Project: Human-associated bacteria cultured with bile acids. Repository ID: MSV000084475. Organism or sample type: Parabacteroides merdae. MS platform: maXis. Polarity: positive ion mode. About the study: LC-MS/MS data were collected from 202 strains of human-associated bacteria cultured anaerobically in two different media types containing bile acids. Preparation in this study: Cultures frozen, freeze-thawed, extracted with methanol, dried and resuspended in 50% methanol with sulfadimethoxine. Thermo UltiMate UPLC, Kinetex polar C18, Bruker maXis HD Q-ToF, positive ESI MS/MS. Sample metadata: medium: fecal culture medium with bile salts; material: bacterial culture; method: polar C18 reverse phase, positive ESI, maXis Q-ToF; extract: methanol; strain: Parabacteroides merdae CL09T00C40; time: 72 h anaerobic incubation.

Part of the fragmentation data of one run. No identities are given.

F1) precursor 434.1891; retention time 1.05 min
434.1891:100 169.0961:32 374.1636:31 169.0585:29 170.0977:26 315.1623:26 240.1649:24 112.1111:23 99.0564:22 100.0741:22 127.0872:22 323.1469:22 84.0460:21 295.0483:20 189.1218:18 279.0371:18 317.1544:18 195.0790:18 265.1222:17 183.0829:16 212.1050:16 392.1809:16 310.1948:16 117.0714:15 151.0831:15 197.1263:15 272.1364:15 373.8985:15 89.1064:15 233.0299:15 213.1186:15 102.0570:15 186.0059:15 312.1513:15 345.0729:15 121.0401:14

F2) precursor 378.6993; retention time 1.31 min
200.1275:100 218.1394:23 187.1083:21 341.1701:17 323.1641:17 132.0639:12 143.1170:11 359.1816:11 244.1645:11 201.1321:10 377.1914:10 216.1238:8 245.1508:7 164.1064:7 166.1247:7 182.1192:5 127.0845:5 171.1129:4 186.0822:4 285.1101:4 342.1666:4 86.0979:4 142.0871:4 360.1866:4 171.0749:4 226.1602:4 228.1172:4 129.1011:3 324.1610:3 165.1128:3 343.1691:3 202.1273:3 143.0804:3 227.1372:3 243.0772:3 247.1095:3

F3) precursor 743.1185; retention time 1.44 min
622.0274:100 105.0707:24 122.0947:23 623.0242:16 462.1164:8 307.0493:6 229.1171:5 372.0696:5 344.9673:5 554.9274:5 602.2518:5 312.2022:5 394.9585:5 402.1858:5 457.1246:5 536.0002:5 624.0415:5 152.0525:5 386.9967:5 455.9902:5 201.1209:4 539.9512:4 633.1309:4 215.1102:4 344.3896:4 229.0873:4 586.4869:4 131.0347:4 199.0567:4 487.0166:4 521.2470:4 584.2253:4 218.1160:4 243.1339:4 372.1471:4 446.9069:4

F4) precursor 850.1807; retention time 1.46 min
229.1534:100 230.1561:20 622.0311:11 184.1476:5 460.0479:4 279.1351:4 461.0594:3 227.1343:3 232.0625:3 584.5933:3 132.1057:3 211.1496:3 306.0999:3 293.1113:3 789.0046:3 130.0897:3 427.1381:3 467.0731:3 578.9963:2 546.9921:2 223.1005:2 537.1676:2 576.5866:2 225.1465:2 424.1311:2 534.8856:2 249.0782:2 635.7432:2 279.0326:2 328.1688:2 360.1274:2 396.6668:2 397.0189:2 397.2211:2 183.1471:2 241.0289:2

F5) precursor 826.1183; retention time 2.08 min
622.0295:100 188.0709:41 623.0325:23 205.0955:14 189.0766:3 621.9554:2 540.0024:2 146.0593:2

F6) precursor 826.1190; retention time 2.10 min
622.0276:100 188.0701:46 205.0974:15 623.0380:15 624.0129:3 189.0742:2 540.0123:2 146.0612:2

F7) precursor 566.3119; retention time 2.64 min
169.1346:100 338.1333:63 409.2054:38 197.1297:34 437.2065:31 525.3141:30 526.3181:22 155.0835:18 170.1396:16 241.0795:15 86.0987:11 312.1663:11 260.1261:11 329.1905:10 127.0884:10 410.2188:9 446.2722:9 446.7755:9 410.2540:8 336.2039:8 428.2661:8 186.1228:8 318.1447:7 402.1528:7 438.2117:7 485.2772:7 143.1166:6 339.1299:6 411.2476:6 254.1485:6 292.1216:6 137.0758:6 187.1034:6 311.2090:6 492.1385:6 185.1655:6

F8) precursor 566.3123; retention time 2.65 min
169.1329:100 338.1299:44 409.2083:37 437.2026:32 155.0799:31 525.3154:30 329.1945:25 197.1293:21 211.1474:16 438.2059:16 195.0789:14 393.2269:12 133.0869:11 286.1387:10 170.1359:10 526.3069:10 410.2462:9 336.2067:8 294.1759:8 277.1236:8 198.1307:8 408.2163:8 435.1566:7 563.2212:7 241.0832:7 409.3027:7 221.1190:7 254.1525:7 450.1530:7 130.1047:7 227.1025:7 222.1271:7 284.1592:7 333.1930:7 446.2813:6 239.0927:6

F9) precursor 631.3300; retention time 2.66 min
422.2043:100 337.1876:61 365.1804:38 364.1901:23 338.1923:23 423.2073:19 444.2288:18 266.1159:17 329.1960:16 116.0693:16 312.1270:14 267.1138:13 169.1380:11 366.1845:10 171.0730:9 535.2929:9 394.2013:8 330.2003:8 629.3503:7 547.2901:7 285.1178:6 315.1110:6 86.0624:6 272.1700:6 631.3224:6 187.1096:6 506.1744:6 211.1085:6 155.0820:6 457.1608:6 358.1973:6 123.0496:6 548.1953:6 254.1544:6 413.1511:6 491.2155:5

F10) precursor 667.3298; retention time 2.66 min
227.1023:100 233.0967:57 245.1253:46 217.1294:42 116.0693:35 479.7553:31 167.0812:22 226.1532:19 633.3261:18 285.1383:17 389.2089:17 664.3318:16 326.1770:16 537.3137:14 480.2601:14 604.3019:14 84.0435:13 441.2377:13 366.1967:13 622.0282:13 440.1802:12 513.1862:12 401.2398:11 437.1715:11 529.6233:11 185.0898:11 303.0898:11 407.2571:11 509.7309:11 550.2355:11 144.0595:11 350.1370:11 312.1854:10 421.2219:10 413.1859:10 422.2119:10

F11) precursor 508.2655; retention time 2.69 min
234.1117:100 229.1581:49 295.1433:44 454.2270:36 198.0888:26 235.1154:25 245.0643:23 211.1311:21 218.1412:21 225.1238:19 252.1173:18 172.1322:17 150.0647:16 249.1179:16 91.0566:16 153.1036:15 280.7349:15 241.1504:15 244.0994:15 262.0482:14 338.9762:14 387.2328:14 292.1169:14 115.0598:13 369.1604:13 116.0720:13 270.1516:13 345.0920:13 169.1346:12 472.1843:12 477.2508:12 86.0979:12 143.0845:12 217.1380:12 261.1317:12 378.3803:12

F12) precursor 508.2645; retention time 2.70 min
234.1133:100 229.1553:29 171.0768:18 303.1241:17 140.0766:16 198.0914:15 189.0671:13 227.0981:12 252.1218:12 269.0554:12 204.1161:11 319.0391:11 313.1551:11 199.2048:11 121.0810:11 213.0849:11 414.1677:11 506.1970:10 236.1433:10 235.1124:10 473.2486:10 167.9978:10 244.0918:10 286.1541:10 295.1114:10 125.0763:10 212.0409:10 489.2135:10 177.0484:9 225.0882:9 408.0313:9 298.6898:9 351.1228:9 154.0929:9 205.1343:9 209.0633:9

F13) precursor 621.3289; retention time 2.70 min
540.0046:100 477.9907:41 558.0172:38 393.9704:30 475.9944:24 455.9881:23 415.9734:20 331.9536:20 413.9770:14 541.0083:13 351.9604:10 405.2102:6 457.9848:6 287.9475:6 478.9826:5 391.9759:5 291.9382:5 352.9441:5 395.9710:5 120.0809:5 559.0206:5 333.9481:5 320.1273:5 349.9623:4 394.9719:4 289.9419:4 353.9510:4 245.9364:3 411.9826:3 263.1052:3 290.9297:3 354.9449:3 494.0051:3 292.9193:3 435.9922:3 248.9201:3

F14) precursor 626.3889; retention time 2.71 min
623.0305:100 624.0350:44 541.0068:14 559.0255:10 540.0045:9 478.9893:6 266.1178:6 477.9903:6 542.0130:6 351.2060:6 415.9750:4 457.9800:4 132.0640:4 213.1551:3 334.9517:3 286.1418:3 414.9793:3 623.9838:3 622.0274:3 184.1543:3 476.9913:3 120.0800:3 211.1438:2 418.9748:2 168.0761:2 125.9930:2 157.0855:2 543.9495:2 608.3687:2 455.9858:2 365.1972:2 442.3896:2 517.4903:2 127.0904:2 449.2891:2 456.9807:2

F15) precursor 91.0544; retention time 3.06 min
91.0546:100 90.9026:9

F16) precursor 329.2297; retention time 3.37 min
329.2292:100 218.0344:13 260.0997:12 133.0992:12 132.0096:12 151.9795:11 202.1022:11 284.1294:11 154.9383:10 168.0138:10 215.0251:10 226.9579:10 112.1124:9 241.0289:9 84.9617:9 110.0574:9 93.0353:9 155.0326:9 112.0496:9 109.0994:8 203.0203:8 209.0217:8 211.9980:8 222.9567:8 168.0398:8 188.9221:8 145.0557:8 250.9312:8 102.0899:8 179.0899:8 208.0046:8 241.8930:8 285.1173:8 149.0080:8 98.9508:7 134.0963:7

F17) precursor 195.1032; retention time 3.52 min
135.0440:100 136.0448:31 107.0489:28 170.9111:20 136.9290:16 188.9174:15 154.9427:13 91.0564:13 130.9344:9 177.9217:9 76.9699:7 127.9382:7 131.9097:7 95.0473:6 141.9678:6 112.9889:6 120.9810:5 141.0731:5 172.9354:5 92.8984:5 109.9562:5 150.9830:5 81.0522:4 113.9097:4 152.9083:4 137.0497:4 174.9888:4

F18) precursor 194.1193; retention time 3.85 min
135.0438:100 107.0499:91 108.0547:22 146.0206:13 172.9525:12 140.9524:10 145.9527:9 136.9307:9 113.9394:9 112.9519:8 154.9441:7 168.9334:7 188.9241:7 133.9278:7 165.0717:7 137.0454:7 150.1154:7 163.0410:7 131.9202:6 169.9313:5 163.1088:5

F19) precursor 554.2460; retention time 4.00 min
554.2482:100 536.2298:14 538.2424:5 500.2093:4 537.2439:4 519.2462:2 355.2682:2 520.2735:2 518.2242:2 423.9174:2 462.0894:1 436.7171:1 502.2671:1 314.1125:1 521.2255:1 465.1765:1 538.5779:1 304.9360:1 501.2230:1 532.9608:1 540.2463:1 152.0728:1 292.2317:1 341.0460:1 150.0165:1 304.9743:1 369.2317:1 456.2484:1 531.5777:1 354.2599:1 394.1312:1 537.0911:1 157.0788:1 231.9303:1 273.0767:1 395.2442:1

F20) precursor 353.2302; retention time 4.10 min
353.2278:100 331.2186:16 235.1264:16 84.9587:14 132.9379:12 261.2102:12 209.0632:12 255.9980:11 195.1153:11 211.1629:11 318.9950:11 123.0157:11 132.0125:11 147.1134:11 305.0905:11 327.9997:10 77.0367:10 258.9234:10 297.2367:10 216.8705:10 219.1135:10 225.1711:10 244.9543:10 159.1150:9 225.9315:9 122.1052:9 233.0264:9 303.7324:9 177.0878:9 291.2021:9 296.9265:9 288.9232:8 132.0826:8 171.9240:8 233.1944:8 301.1323:8

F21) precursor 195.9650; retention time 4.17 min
107.0482:100 135.0456:89 91.0548:47 194.1134:17 136.0445:17 149.9322:11 156.9019:11 149.9642:10 88.9504:9 111.9497:9 126.0763:9 84.9590:9 136.9327:9 85.9408:9 105.0717:8 179.0830:8 158.9590:8 143.9993:7 169.1302:7 138.9487:7 82.9322:6 152.9307:4

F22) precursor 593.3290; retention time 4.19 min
593.3243:100 323.9181:8 352.8120:7 329.8616:7 459.8147:7 409.9041:7 556.2217:6 313.2057:6 502.2580:6 177.1021:6 337.0989:6 348.8855:6 169.8959:5 476.9899:5 371.0440:5 389.3602:5 391.1791:5 477.0914:5 319.9055:5 367.0617:5 498.3544:5 242.0243:5 282.8677:5 434.3363:5 421.7475:5 509.1172:5 521.0305:5 538.8894:5 576.3080:5 448.8286:5 536.7711:5 133.9693:4 163.0717:4 492.7201:4 359.9046:4 454.2419:4

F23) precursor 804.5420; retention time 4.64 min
804.5381:100 184.0733:35 622.0312:19 417.9114:14 145.0284:14 320.1139:13 448.3120:13 443.9503:12 545.3257:12 518.0545:11 644.9999:11 738.9235:11 488.9832:10 274.9051:10 500.1981:10 403.9845:9 598.8975:9 680.1920:9 272.0427:9 414.2067:9 648.7772:9 661.9632:9 709.1183:8 544.2564:8 226.1190:8 395.0033:8 787.4745:8 771.3236:8 203.1054:8 549.5801:7 624.6238:7 632.1473:7 677.7571:7 706.5408:7 463.1440:7 547.1263:7

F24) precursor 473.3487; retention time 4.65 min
473.3421:100 377.0451:12 307.9858:8 359.2436:8 327.3344:8 183.9169:8 98.9867:8 175.0341:7 198.0544:7 246.9413:7 310.9945:6 174.9037:6 423.1681:6 188.9149:6 347.7885:6 216.9281:6 256.8123:5 470.2899:5 325.1251:5 367.0007:5 390.7588:5 413.1156:5 279.8624:5 359.2045:5 395.1342:5 396.8334:5 313.8679:4 368.8271:4 342.9851:3 380.4112:3 339.6561:3 361.1096:3

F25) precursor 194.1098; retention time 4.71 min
135.0453:100 107.0490:81 136.0478:23 108.0537:17 170.9128:9 165.0272:6 92.0508:5 174.9689:5 84.9600:5 151.1509:5 192.0256:5 112.8993:5 80.0495:5 190.8996:5 90.9022:4 95.0469:4 116.9326:4 137.1026:4 174.0485:4 121.0951:4 182.9035:4 133.9630:4 130.0810:3 91.0542:3 178.0851:3 168.9176:2

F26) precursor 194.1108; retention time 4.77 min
135.0442:100 107.0484:62 108.0510:18 149.0493:11 98.9760:10 131.9783:10 161.1300:10 148.0237:10 149.9614:10 133.0627:9 132.9639:8 152.1208:8 135.0875:8 91.0524:8 188.9322:8 119.0848:8 148.1176:8 183.9124:8 186.9263:8 153.0614:7 84.9375:7 110.9110:7 146.9611:7 180.9116:7 113.9374:7 174.0565:7 136.9307:5 84.9587:4

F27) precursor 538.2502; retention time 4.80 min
538.2513:100 520.2370:33 521.2492:17 502.2300:12 503.2379:9 189.0444:8 523.2605:8 356.0392:8 281.0938:7 303.0373:6 519.2189:6 448.0655:6 412.8425:6 373.9789:6 292.9450:6 506.2272:6 360.8764:5 411.8144:5 198.9742:5 281.0405:5 439.0085:5 99.9858:4 237.8815:4 402.9489:4 387.2031:4 511.0772:4 213.1661:4 246.8594:4 373.2187:4 531.0249:4 332.9390:4 536.2128:4 281.2867:3 522.2324:3 270.1357:3 412.3513:2

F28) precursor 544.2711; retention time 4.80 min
544.2691:100 313.2104:7 235.0058:6 518.1786:5 148.1230:5 440.9955:5 486.5829:5 541.2381:5 444.9752:5 351.3171:5 455.2762:5 474.5241:5 410.0246:5 475.0239:5 258.0310:5 278.9622:5 538.2626:4 467.7323:4 286.9322:4 542.2443:4 199.0303:4 327.0442:4 336.8811:4 363.9376:4 411.4919:4 472.9984:4 465.2507:4 366.4117:4 503.9183:4 526.2610:4 328.1013:4 337.1217:4 504.1527:4 521.2308:4 151.0322:3 269.8741:3

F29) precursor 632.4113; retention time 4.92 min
355.2635:100 465.2521:25 356.2676:23 373.2725:22 447.2420:14 431.2761:9 374.2780:8 483.2614:8 466.2558:8 448.2485:5 357.2723:4 428.2665:4 337.2526:4 419.2611:3 432.2826:3 319.2428:2 437.2707:2

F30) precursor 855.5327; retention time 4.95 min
855.5277:100 465.2526:67 447.2444:44 448.2509:28 431.2773:28 466.2628:15 355.2617:15 467.2629:12 483.2626:11 356.2757:9 432.2853:8 651.3880:7 644.0085:7 742.3233:7 428.2455:6 449.0999:6 679.3647:6 603.0385:6 393.2195:5 373.2792:5 107.0845:5 148.1179:5 768.8917:5 184.1076:5 465.3608:5 499.2314:5 447.1992:5 486.1999:5 524.1560:5 463.9331:4 633.9064:4 358.0325:4 447.0317:4 580.2134:4 504.1563:4 651.8755:4

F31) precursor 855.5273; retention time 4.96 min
855.5276:100 465.2535:66 447.2427:45 466.2526:25 483.2665:21 448.2509:19 431.2747:17 355.2757:10 692.2430:8 445.2140:8 582.7856:8 484.2570:7 414.2946:7 458.1764:7 445.7139:7 556.1490:6 356.2728:6 450.3206:6 157.0613:5 718.8033:5 617.1947:5 214.1120:5 430.2035:5 734.8070:5 313.0508:5 503.0727:5 652.3116:5 731.0679:5 187.1305:4 247.1697:4 596.7345:4 730.1777:4 281.2002:4 433.2927:4 682.9700:4 648.2500:4

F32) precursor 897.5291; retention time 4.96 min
489.2339:100 491.2348:57 490.2388:31 355.2692:17 861.5424:17 453.2633:17 432.2795:15 651.8900:11 431.2753:11 492.2346:10 857.5431:9 490.0533:7 601.6750:6 746.0192:6 409.1769:5 433.2823:5 652.3771:5 579.8494:5 679.5975:5 856.5457:5 493.2521:5 698.3307:5 264.1934:4 434.2957:4 850.2814:4 373.2707:4 658.8703:4 858.5130:4 426.1815:4 634.8630:4 297.1908:4 313.2854:4 441.1962:4 677.2331:4 269.0537:4 487.2927:4

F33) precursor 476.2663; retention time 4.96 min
355.2633:100 465.2512:58 447.2434:49 356.2664:38 466.2523:25 448.2490:22 373.2755:21 245.1532:13 429.2292:12 374.2356:9 433.2872:9 357.2671:9 247.1675:8 437.2657:7 157.1240:7 328.9917:6 381.6940:6 174.9957:6 115.9623:6 186.9663:6 410.7791:6 209.1325:6 370.9618:6 416.0863:6 313.2220:6 312.1257:6 313.1904:6 249.1752:5 467.1974:5 374.2785:5 468.2437:5 338.2542:5 417.1661:5 418.7101:5 419.7745:5 434.2871:5

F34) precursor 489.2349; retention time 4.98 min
465.2543:100 453.2612:65 431.2763:32 355.2575:27 393.2072:25 433.2345:25 80.9462:23 319.1130:19 213.1629:16 447.2357:16 108.0870:14 466.2587:14 296.2517:13 436.6678:12 165.0093:11 227.0314:11 277.8975:11 215.1347:11 411.2254:11 432.9384:11 391.1762:11 253.1142:10 325.9175:10 123.0793:10 293.1963:10 320.2540:10 105.0701:10 438.7489:9 477.9829:9 412.7110:9 433.2883:9 449.2543:9 465.7576:9 470.2561:9 135.1112:9 309.1157:9

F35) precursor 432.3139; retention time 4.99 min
159.1104:100 321.2533:98 158.0831:92 131.0824:91 355.2538:81 356.2653:77 407.1697:75 171.0024:72 205.9961:69 257.1853:61 426.4033:57 112.9927:55 245.1652:54 201.1609:52 254.2075:52 363.0874:52 109.1020:51 177.1305:47 91.9658:46 149.1263:46 217.8686:46 172.0982:45 186.0317:45 210.8815:45 262.1088:45 331.1353:44 336.3061:43 302.9546:42 297.2451:41 319.0931:41 323.0631:41 425.1725:41 332.9099:40 369.7898:39 367.1156:38 409.1657:38

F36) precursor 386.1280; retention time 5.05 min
229.1087:100 386.1333:53 230.1151:25 231.1307:22 157.0477:19 224.0235:14 179.0802:14 317.9146:13 309.1265:12 270.8988:11 84.9629:11 99.0569:11 301.0155:11 268.2178:10 346.0700:10 138.9131:10 258.9452:10 297.9247:10 359.2536:10 92.0516:10 202.0993:10 275.8869:9 161.1380:9 285.1819:9 152.1071:9 271.0616:9 287.8193:9 320.1507:9 166.9394:8 303.8599:8 289.7969:8 347.8018:8 136.9332:8 76.0209:8 116.9958:8 329.1628:8

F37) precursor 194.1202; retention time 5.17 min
135.0453:100 107.0485:99 84.9405:12 162.9004:12 136.0506:12 170.9549:12 118.9992:11 134.0567:10 133.9959:10 137.0312:10 176.0726:10 156.9755:9 180.9959:9 165.1015:9 109.0772:8 139.0044:8 149.1056:8 134.9210:8 175.9160:8 146.0259:8 166.9182:8 186.9352:7 118.9234:6 165.8940:5 134.9408:5 140.9524:5

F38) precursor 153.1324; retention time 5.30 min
98.0840:100 125.1061:79 96.0807:77 125.9950:59 98.0609:57 108.0803:53 97.9895:51 148.9774:47 83.9301:37 111.0913:34 84.9640:32 127.1192:27

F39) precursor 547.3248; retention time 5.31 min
545.4009:100 547.3296:70 327.8481:17 432.8592:15 289.9438:13 355.2668:12 261.1415:12 473.0052:12 350.8936:11 435.9761:11 420.8445:11 413.7910:11 123.0434:11 172.9450:10 220.9546:10 356.2214:10 359.9287:10 390.7722:10 470.8399:10 268.8976:9 467.3504:9 190.0172:8 368.0766:8 450.2060:8 511.2998:8 514.8019:8 517.7754:8 259.1384:8 305.8683:8 384.0024:8 409.1503:8 463.8337:7 509.2734:7 286.1148:7 157.0779:7 318.0962:7

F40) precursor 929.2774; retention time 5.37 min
308.2568:100 633.3930:17 644.0121:16 573.9035:15 378.9776:13 518.8135:13 310.2601:13 276.9232:13 309.2497:12 348.0518:12 868.8113:12 709.7445:11 198.0821:11 285.1223:11 123.0439:11 321.8617:11 746.0837:10 854.9206:10 510.7843:10 229.9892:9 295.8811:9 349.0261:9 378.9328:9 494.7705:9 521.0411:9 425.2493:8 661.6796:8 862.0052:8 546.8892:8 822.4881:8 646.0202:8 258.9348:7 821.6096:7 226.1107:7 411.2224:7 738.9244:7
